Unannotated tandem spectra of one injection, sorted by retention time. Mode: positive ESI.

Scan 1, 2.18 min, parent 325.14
```
87.0441 = 45
99.0442 = 45
111.0441 = 43
127.0393 = 60
131.0704 = 60
220.0974 = 43
261.1225 = 63
262.1075 = 60
263.1405 = 45
265.1187 = 41
275.1018 = 45
279.0945 = 42
279.1330 = 85
280.1185 = 50
289.1170 = 97
290.1030 = 57
293.1132 = 93
307.0910 = 60
307.1291 = 397
307.1661 = 53
308.1116 = 93
325.1402 = 1000
```

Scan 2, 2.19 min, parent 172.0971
```
83.0493 = 34
84.0445 = 31
84.0810 = 30
85.0650 = 119
95.0493 = 104
96.0445 = 693
98.0602 = 95
102.0552 = 29
107.0857 = 28
108.0811 = 21
110.0602 = 94
112.0758 = 282
113.0598 = 557
116.0708 = 111
130.0865 = 76
130.9665 = 22
131.0704 = 32
140.0706 = 14
140.1071 = 135
148.9773 = 40
154.0865 = 301
172.0972 = 1000
```

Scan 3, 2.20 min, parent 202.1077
```
75.0444 = 109
82.0654 = 177
83.0493 = 301
84.0446 = 495
86.0602 = 157
96.0808 = 156
97.0650 = 235
98.0602 = 214
99.0441 = 230
100.0758 = 152
110.0602 = 407
111.0441 = 576
124.0760 = 372
125.0599 = 496
126.0551 = 449
128.0707 = 1000
142.0865 = 646
152.0708 = 214
166.0863 = 239
170.0813 = 404
184.0971 = 196
202.1068 = 261
```

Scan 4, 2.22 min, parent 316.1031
```
111.0443 = 61
113.0232 = 32
121.0286 = 77
126.0551 = 59
135.0440 = 54
136.0394 = 109
138.0549 = 60
163.0393 = 56
164.0346 = 57
167.0703 = 57
178.0500 = 92
179.0341 = 1000
184.0240 = 34
196.0608 = 152
206.0448 = 69
211.0607 = 32
224.0553 = 65
225.0404 = 57
238.0712 = 91
239.0551 = 161
281.1017 = 76
299.1131 = 126
```

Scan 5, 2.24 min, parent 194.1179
```
80.0495 = 20
85.0285 = 14
102.0633 = 8
106.0651 = 14
107.0491 = 17
120.0808 = 11
124.0506 = 31
134.0600 = 8
134.0965 = 36
135.0442 = 195
136.0757 = 21
137.0834 = 19
138.0909 = 12
148.0757 = 14
148.1122 = 76
152.0706 = 13
162.0915 = 71
166.0862 = 37
176.0721 = 24
176.1072 = 382
194.1178 = 1000
```

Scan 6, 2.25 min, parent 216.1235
```
81.0339 = 47
85.0651 = 76
96.0809 = 54
97.0649 = 98
98.0602 = 1000
112.0758 = 66
113.0598 = 440
114.0914 = 51
124.0758 = 227
125.0598 = 280
139.0755 = 73
140.0708 = 721
142.0865 = 228
154.0863 = 47
156.0658 = 63
156.1022 = 423
157.0863 = 63
166.0864 = 218
172.0972 = 149
184.0970 = 275
198.1127 = 64
216.1231 = 562
```

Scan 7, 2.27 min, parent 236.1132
```
83.0503 = 28
99.0451 = 22
111.0447 = 28
117.0554 = 30
126.0552 = 40
127.0388 = 59
138.0550 = 43
159.0655 = 1000
168.0654 = 22
172.1119 = 61
174.1278 = 29
176.1073 = 27
190.1230 = 42
192.1009 = 22
200.1072 = 173
204.0847 = 22
218.0799 = 38
218.1179 = 315
218.1519 = 77
```

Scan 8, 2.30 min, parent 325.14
```
83.0493 = 47
110.0600 = 58
124.0756 = 55
127.0391 = 49
159.0806 = 46
247.1086 = 92
261.1216 = 91
262.1076 = 62
263.1395 = 50
265.1182 = 47
275.1035 = 110
279.1346 = 91
280.1190 = 54
281.1500 = 47
289.1171 = 94
290.1021 = 45
293.1130 = 94
307.0920 = 73
307.1285 = 519
307.1661 = 50
308.1119 = 143
325.1401 = 1000
```

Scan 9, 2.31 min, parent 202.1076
```
82.0654 = 104
83.0494 = 690
84.0446 = 207
86.0602 = 122
98.0601 = 57
99.0441 = 105
100.0758 = 79
101.0598 = 70
110.0602 = 398
111.0442 = 659
114.0551 = 72
124.0760 = 53
125.0598 = 150
126.0551 = 109
128.0707 = 1000
142.0864 = 157
143.0705 = 71
152.0709 = 183
160.0974 = 56
170.0814 = 311
184.0972 = 106
202.1067 = 147
```

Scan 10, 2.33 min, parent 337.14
```
85.0285 = 25
99.0442 = 26
110.0602 = 29
111.0441 = 25
127.0391 = 23
155.0340 = 35
169.0496 = 23
247.1084 = 30
259.1070 = 23
273.1218 = 31
275.1386 = 48
277.1182 = 31
287.1012 = 23
291.1330 = 51
293.1497 = 28
301.1190 = 120
305.1131 = 49
319.0920 = 38
319.1292 = 291
319.1660 = 47
320.1119 = 37
337.1396 = 1000
```

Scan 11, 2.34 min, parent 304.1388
```
86.0603 = 173
98.0605 = 157
110.0604 = 223
111.0443 = 244
124.0761 = 158
128.0708 = 601
134.0605 = 205
135.0441 = 1000
139.0391 = 812
152.0708 = 262
167.0705 = 351
170.0818 = 190
182.0822 = 147
188.0916 = 343
194.0812 = 312
195.0652 = 520
212.0911 = 189
226.1083 = 142
254.1016 = 373
269.1033 = 146
272.1109 = 241
286.1273 = 166
```

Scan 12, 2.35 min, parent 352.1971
```
82.0653 = 68
83.0494 = 74
84.0446 = 73
85.0286 = 167
87.0441 = 60
88.0758 = 236
97.0649 = 84
98.0601 = 107
112.0758 = 116
114.0915 = 105
118.0863 = 120
142.0864 = 125
143.0705 = 103
144.1021 = 238
160.0971 = 1000
174.1127 = 433
186.1127 = 121
218.1388 = 64
288.1447 = 71
302.1600 = 57
320.1705 = 548
352.1996 = 587
```

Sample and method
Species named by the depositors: Coral reef
Material: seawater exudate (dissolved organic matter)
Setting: coral reef, Mo'orea (mesocosm incubation)
Dataset: IIN - Coral Reef Metabolites Moorea
